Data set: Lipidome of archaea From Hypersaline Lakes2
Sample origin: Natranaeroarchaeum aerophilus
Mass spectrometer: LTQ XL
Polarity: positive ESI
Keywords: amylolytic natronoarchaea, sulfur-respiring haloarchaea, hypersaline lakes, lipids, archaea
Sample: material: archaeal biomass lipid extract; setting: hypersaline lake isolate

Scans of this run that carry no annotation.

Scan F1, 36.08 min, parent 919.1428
[917.405, 3]
[903.260, 3]
[901.233, 43]
[889.326, 3]
[888.358, 3]
[887.337, 6]
[753.348, 6]
[752.371, 3]
[751.521, 3]
[673.551, 2]
[671.518, 5]
[644.141, 14]
[643.051, 56]
[642.096, 13]
[641.081, 100]
[457.066, 2]
[362.987, 37]
[270.924, 16]

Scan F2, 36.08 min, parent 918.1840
[901.306, 7]
[899.255, 2]
[888.329, 2]
[887.223, 6]
[807.481, 5]
[751.257, 4]
[672.232, 3]
[671.457, 7]
[644.098, 4]
[643.066, 68]
[641.073, 100]
[362.793, 45]
[270.836, 8]

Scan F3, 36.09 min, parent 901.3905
[884.270, 32]
[883.114, 100]
[881.249, 6]
[870.307, 13]
[869.166, 43]
[867.218, 2]
[733.242, 3]
[248.886, 25]
[230.977, 3]

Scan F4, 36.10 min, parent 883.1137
[653.090, 3]
[604.180, 3]
[602.988, 29]
[586.188, 8]
[585.004, 50]
[570.981, 4]
[530.174, 11]
[529.056, 66]
[491.285, 3]
[450.140, 3]
[449.199, 7]
[435.154, 7]
[357.041, 5]
[339.148, 4]
[338.345, 7]
[337.215, 29]
[319.189, 5]
[249.902, 2]
[248.854, 100]
[230.893, 16]
[216.811, 5]
[211.144, 2]

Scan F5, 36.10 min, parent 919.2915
[917.470, 2]
[903.423, 8]
[901.218, 27]
[900.610, 3]
[889.366, 11]
[888.569, 5]
[887.257, 5]
[809.545, 5]
[753.448, 12]
[752.568, 3]
[751.406, 6]
[673.487, 7]
[672.564, 3]
[671.548, 4]
[644.043, 15]
[643.104, 58]
[642.260, 27]
[641.073, 100]
[457.222, 3]
[455.121, 3]
[362.869, 42]
[288.825, 3]
[270.911, 22]

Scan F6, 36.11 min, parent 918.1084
[901.320, 4]
[900.457, 2]
[887.162, 9]
[807.289, 3]
[751.267, 9]
[671.324, 6]
[644.199, 6]
[643.186, 60]
[640.966, 100]
[362.847, 37]
[270.945, 8]

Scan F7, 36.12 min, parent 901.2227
[884.224, 8]
[883.268, 100]
[882.310, 8]
[881.098, 13]
[870.268, 4]
[869.291, 41]
[868.271, 3]
[867.190, 6]
[733.251, 5]
[248.967, 21]
[230.827, 2]

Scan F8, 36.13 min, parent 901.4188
[884.166, 28]
[883.189, 100]
[881.157, 7]
[870.220, 12]
[869.205, 43]
[867.217, 3]
[733.245, 3]
[248.976, 25]
[231.002, 3]

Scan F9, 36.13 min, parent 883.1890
[653.091, 5]
[634.840, 3]
[604.079, 6]
[603.002, 28]
[586.236, 5]
[585.012, 53]
[571.048, 5]
[530.135, 10]
[528.995, 63]
[491.291, 5]
[449.179, 7]
[435.217, 3]
[357.107, 5]
[338.263, 5]
[337.150, 32]
[319.214, 4]
[249.808, 2]
[248.976, 100]
[230.908, 15]
[216.874, 6]
[193.141, 4]

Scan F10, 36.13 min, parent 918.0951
[901.350, 4]
[900.202, 2]
[887.341, 9]
[807.423, 2]
[752.426, 2]
[751.331, 5]
[671.197, 4]
[650.296, 2]
[644.091, 8]
[643.111, 73]
[641.108, 100]
[362.851, 43]
[270.989, 7]

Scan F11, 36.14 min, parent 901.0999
[884.271, 9]
[883.090, 100]
[881.193, 13]
[870.336, 5]
[869.196, 36]
[868.380, 3]
[867.223, 8]
[733.283, 3]
[248.860, 22]
[230.985, 3]

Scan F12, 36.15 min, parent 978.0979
[976.244, 8]
[960.056, 15]
[958.885, 100]
[957.978, 10]
[903.319, 5]
[705.199, 19]
[686.172, 8]
[685.157, 39]
[684.553, 2]
[680.641, 2]
[637.071, 16]
[618.577, 15]
[616.873, 3]
[362.922, 10]
[340.955, 13]

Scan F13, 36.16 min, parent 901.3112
[884.172, 33]
[883.214, 100]
[882.498, 11]
[881.202, 9]
[870.339, 15]
[869.158, 50]
[867.304, 4]
[733.283, 3]
[248.955, 28]
[230.958, 4]

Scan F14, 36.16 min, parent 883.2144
[653.078, 5]
[604.039, 5]
[603.068, 28]
[586.222, 10]
[585.134, 54]
[571.230, 5]
[530.192, 10]
[529.117, 69]
[449.247, 10]
[435.169, 4]
[357.215, 7]
[339.185, 3]
[338.161, 6]
[337.199, 33]
[319.275, 8]
[304.986, 3]
[277.214, 2]
[249.937, 3]
[248.902, 100]
[230.900, 21]
[216.976, 7]
[193.122, 3]
[179.066, 2]

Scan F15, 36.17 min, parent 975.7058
[973.341, 5]
[959.430, 8]
[958.697, 16]
[956.521, 30]
[955.286, 7]
[947.086, 5]
[945.495, 7]
[943.602, 5]
[942.166, 4]
[941.291, 7]
[927.375, 3]
[913.700, 4]
[903.314, 8]
[902.228, 11]
[901.187, 100]
[899.584, 4]
[729.283, 3]
[709.713, 9]
[697.122, 11]
[695.900, 41]
[685.069, 38]
[682.212, 4]
[676.525, 3]
[675.486, 5]
[641.357, 3]
[637.611, 5]
[623.139, 7]
[622.037, 20]
[621.331, 13]
[619.719, 5]
[618.643, 6]
[614.760, 3]
[576.361, 3]
[379.725, 3]
[340.868, 23]
[249.073, 8]

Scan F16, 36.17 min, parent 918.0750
[901.305, 4]
[887.307, 7]
[751.338, 3]
[671.450, 3]
[644.183, 13]
[643.064, 70]
[641.179, 100]
[362.915, 37]
[270.909, 7]

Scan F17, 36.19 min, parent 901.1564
[884.246, 22]
[883.226, 100]
[882.582, 17]
[881.176, 13]
[870.252, 10]
[869.326, 35]
[868.711, 13]
[867.235, 6]
[733.016, 3]
[248.978, 31]
[231.026, 3]

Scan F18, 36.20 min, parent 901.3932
[884.250, 33]
[883.121, 100]
[881.268, 8]
[870.276, 15]
[869.166, 47]
[867.296, 4]
[733.199, 3]
[248.886, 26]
[230.981, 3]

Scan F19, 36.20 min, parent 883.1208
[653.244, 2]
[605.125, 2]
[603.946, 5]
[603.049, 26]
[602.427, 6]
[586.195, 9]
[585.047, 56]
[583.105, 2]
[571.037, 4]
[530.123, 11]
[528.948, 80]
[491.200, 4]
[449.143, 6]
[435.177, 7]
[357.103, 8]
[354.980, 3]
[339.088, 4]
[338.276, 3]
[337.122, 37]
[319.140, 6]
[249.941, 3]
[248.922, 100]
[230.939, 18]
[216.827, 7]

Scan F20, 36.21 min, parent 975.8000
[974.174, 4]
[973.099, 3]
[959.362, 13]
[958.719, 21]
[958.018, 7]
[956.566, 26]
[955.487, 21]
[946.435, 3]
[941.251, 13]
[933.178, 4]
[903.215, 12]
[902.243, 8]
[901.183, 100]
[710.563, 5]
[709.477, 7]
[702.203, 5]
[698.914, 4]
[698.120, 3]
[697.070, 16]
[695.839, 28]
[694.481, 4]
[685.116, 31]
[684.514, 6]
[683.279, 3]
[682.456, 5]
[633.395, 3]
[623.062, 8]
[622.026, 22]
[620.935, 5]
[618.834, 13]
[617.255, 6]
[615.205, 4]
[614.469, 8]
[340.907, 25]
[304.925, 5]
[248.987, 8]

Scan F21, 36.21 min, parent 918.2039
[901.327, 2]
[899.038, 2]
[887.259, 4]
[751.419, 3]
[671.393, 3]
[645.123, 2]
[644.182, 13]
[643.105, 75]
[641.051, 100]
[362.867, 43]
[270.896, 5]

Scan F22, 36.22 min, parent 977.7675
[976.164, 6]
[960.199, 4]
[958.792, 100]
[957.962, 6]
[957.300, 3]
[903.236, 3]
[705.147, 17]
[686.225, 4]
[684.978, 51]
[637.163, 9]
[618.628, 22]
[617.747, 3]
[616.576, 4]
[362.896, 8]
[340.952, 20]

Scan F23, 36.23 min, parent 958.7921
[942.213, 7]
[941.179, 100]
[927.200, 30]
[909.285, 5]
[863.204, 3]
[846.806, 4]
[833.144, 5]
[829.415, 4]
[804.961, 3]
[783.021, 3]
[781.359, 3]
[779.153, 3]
[773.481, 6]
[764.935, 3]
[753.199, 3]
[741.050, 5]
[740.399, 3]
[727.293, 3]
[725.182, 3]
[712.909, 5]
[711.391, 24]
[685.104, 41]
[683.421, 4]
[679.291, 3]
[667.079, 11]
[655.057, 4]
[619.344, 11]
[559.137, 3]
[553.125, 3]
[505.115, 3]
[465.008, 3]
[340.886, 14]
[322.925, 8]
[248.827, 41]
[230.889, 3]
[216.758, 3]

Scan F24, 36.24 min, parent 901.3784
[884.207, 38]
[883.280, 100]
[882.645, 17]
[881.273, 12]
[870.280, 18]
[869.165, 52]
[867.305, 6]
[733.366, 3]
[248.898, 28]
[230.929, 3]

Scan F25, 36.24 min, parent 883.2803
[653.306, 4]
[603.987, 7]
[603.055, 32]
[586.184, 9]
[585.111, 54]
[571.178, 3]
[530.179, 9]
[529.051, 67]
[449.109, 6]
[435.267, 7]
[357.261, 3]
[339.251, 2]
[338.226, 5]
[337.181, 24]
[319.238, 9]
[304.998, 3]
[249.910, 3]
[248.921, 100]
[230.913, 15]
[217.007, 4]

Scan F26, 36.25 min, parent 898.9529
[882.183, 10]
[881.255, 100]
[880.138, 19]
[879.114, 31]
[868.293, 6]
[867.262, 45]
[866.326, 12]
[865.144, 13]
[731.315, 2]
[603.093, 6]
[585.136, 2]
[248.844, 31]
[230.990, 3]

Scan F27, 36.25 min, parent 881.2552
[861.243, 3]
[604.088, 11]
[603.081, 59]
[602.203, 4]
[601.175, 7]
[600.371, 3]
[599.101, 3]
[586.146, 7]
[585.142, 57]
[583.996, 4]
[583.054, 11]
[581.284, 3]
[571.134, 11]
[529.939, 3]
[528.915, 22]
[527.078, 2]
[449.114, 6]
[436.173, 2]
[435.203, 5]
[337.201, 8]
[335.139, 10]
[334.291, 3]
[333.305, 4]
[319.220, 4]
[317.284, 2]
[304.841, 4]
[248.935, 100]
[230.906, 17]
[216.836, 5]

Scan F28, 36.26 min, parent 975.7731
[974.174, 27]
[973.217, 12]
[959.372, 14]
[958.632, 49]
[957.339, 22]
[956.585, 89]
[955.348, 58]
[945.332, 7]
[941.224, 24]
[940.289, 12]
[929.373, 11]
[903.330, 34]
[902.359, 17]
[901.184, 99]
[899.967, 10]
[879.391, 8]
[861.135, 8]
[844.798, 8]
[702.528, 15]
[697.047, 34]
[695.843, 83]
[685.025, 100]
[683.264, 13]
[675.319, 11]
[663.336, 9]
[622.862, 19]
[621.692, 46]
[618.331, 18]
[617.001, 14]
[614.609, 14]
[604.329, 8]
[340.916, 35]
[324.833, 6]
[322.927, 8]
[251.045, 7]
[248.968, 12]

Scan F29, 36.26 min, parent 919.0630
[901.237, 2]
[887.122, 3]
[751.343, 2]
[645.186, 3]
[644.087, 16]
[643.132, 66]
[642.088, 18]
[641.008, 100]
[363.983, 2]
[362.859, 48]
[270.802, 6]

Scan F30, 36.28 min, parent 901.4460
[884.201, 28]
[883.242, 100]
[881.139, 9]
[870.228, 11]
[869.250, 41]
[867.190, 5]
[733.289, 2]
[248.901, 24]
[230.911, 3]

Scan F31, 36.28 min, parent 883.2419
[653.461, 3]
[604.019, 6]
[603.047, 30]
[586.107, 5]
[585.077, 51]
[571.195, 3]
[530.020, 11]
[529.078, 56]
[491.043, 3]
[449.246, 10]
[435.273, 6]
[357.170, 7]
[354.853, 2]
[339.036, 3]
[338.198, 4]
[337.200, 28]
[335.207, 3]
[319.349, 3]
[249.960, 2]
[248.910, 100]
[230.933, 19]
[216.873, 7]

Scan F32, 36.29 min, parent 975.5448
[973.118, 27]
[959.184, 38]
[958.548, 22]
[957.134, 28]
[956.247, 52]
[955.207, 42]
[954.279, 8]
[941.404, 24]
[930.798, 8]
[903.387, 9]
[902.487, 34]
[901.346, 100]
[900.141, 19]
[898.771, 8]
[826.203, 8]
[793.086, 7]
[709.393, 7]
[707.458, 13]
[697.065, 18]
[696.021, 81]
[694.930, 9]
[694.079, 7]
[685.012, 36]
[683.009, 30]
[677.253, 9]
[664.142, 14]
[623.014, 27]
[622.051, 40]
[621.429, 17]
[620.682, 13]
[618.069, 10]
[616.800, 11]
[614.457, 23]
[340.925, 41]
[304.999, 7]
[248.913, 12]

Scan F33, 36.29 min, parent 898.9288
[882.220, 12]
[881.198, 100]
[880.449, 43]
[879.175, 34]
[868.296, 7]
[867.230, 49]
[866.460, 16]
[865.194, 17]
[731.277, 3]
[621.002, 5]
[602.992, 7]
[585.117, 3]
[453.132, 2]
[248.863, 40]
[230.883, 4]

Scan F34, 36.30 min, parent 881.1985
[863.173, 2]
[861.419, 3]
[604.059, 11]
[603.060, 72]
[601.101, 14]
[586.121, 11]
[585.075, 61]
[583.205, 14]
[582.560, 2]
[571.101, 9]
[530.188, 2]
[529.080, 12]
[526.996, 6]
[450.244, 2]
[449.290, 13]
[435.236, 7]
[337.275, 8]
[335.305, 12]
[333.265, 5]
[322.877, 2]
[319.271, 3]
[315.277, 2]
[305.018, 9]
[248.933, 100]
[230.942, 19]
[216.912, 9]

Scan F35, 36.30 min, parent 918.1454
[887.314, 2]
[751.287, 2]
[645.158, 3]
[644.073, 19]
[643.148, 85]
[640.967, 100]
[362.864, 43]
[270.965, 5]

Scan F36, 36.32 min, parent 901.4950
[884.294, 32]
[883.105, 100]
[881.266, 12]
[870.278, 15]
[869.230, 38]
[868.518, 5]
[867.248, 6]
[733.305, 3]
[248.852, 24]
[230.881, 3]

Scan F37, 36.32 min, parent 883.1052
[653.101, 2]
[604.009, 6]
[602.986, 33]
[586.170, 12]
[585.123, 47]
[584.446, 5]
[571.177, 3]
[530.039, 12]
[529.069, 56]
[449.210, 6]
[436.283, 2]
[435.114, 6]
[357.110, 7]
[339.271, 3]
[338.177, 4]
[337.093, 34]
[335.255, 2]
[319.202, 7]
[249.964, 3]
[248.831, 100]
[230.868, 16]
[216.792, 6]
[211.177, 3]

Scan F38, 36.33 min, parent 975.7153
[973.538, 25]
[959.315, 21]
[958.433, 43]
[957.323, 12]
[956.393, 33]
[955.159, 41]
[947.741, 9]
[942.464, 14]
[941.341, 14]
[903.102, 8]
[902.110, 11]
[901.203, 83]
[898.919, 8]
[838.449, 6]
[728.377, 12]
[703.238, 6]
[702.367, 7]
[697.949, 7]
[697.046, 37]
[695.958, 62]
[694.480, 10]
[685.006, 87]
[682.950, 7]
[678.083, 7]
[663.094, 10]
[636.945, 16]
[623.002, 11]
[622.061, 30]
[621.140, 11]
[618.531, 16]
[617.817, 7]
[616.338, 8]
[614.758, 52]
[362.908, 13]
[340.934, 100]
[248.945, 9]

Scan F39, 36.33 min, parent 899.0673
[882.220, 16]
[881.229, 100]
[880.134, 22]
[879.091, 27]
[868.314, 7]
[867.266, 48]
[866.178, 10]
[865.161, 12]
[731.265, 2]
[620.992, 3]
[603.109, 5]
[248.911, 32]
[230.952, 4]

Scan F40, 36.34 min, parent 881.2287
[862.302, 3]
[604.120, 10]
[603.017, 71]
[601.125, 8]
[586.149, 10]
[585.064, 57]
[583.098, 12]
[572.064, 2]
[571.201, 10]
[530.013, 4]
[529.097, 19]
[449.133, 9]
[435.194, 6]
[337.155, 8]
[335.242, 8]
[333.156, 4]
[317.009, 2]
[304.929, 6]
[277.212, 2]
[248.851, 100]
[230.899, 17]
[216.979, 7]
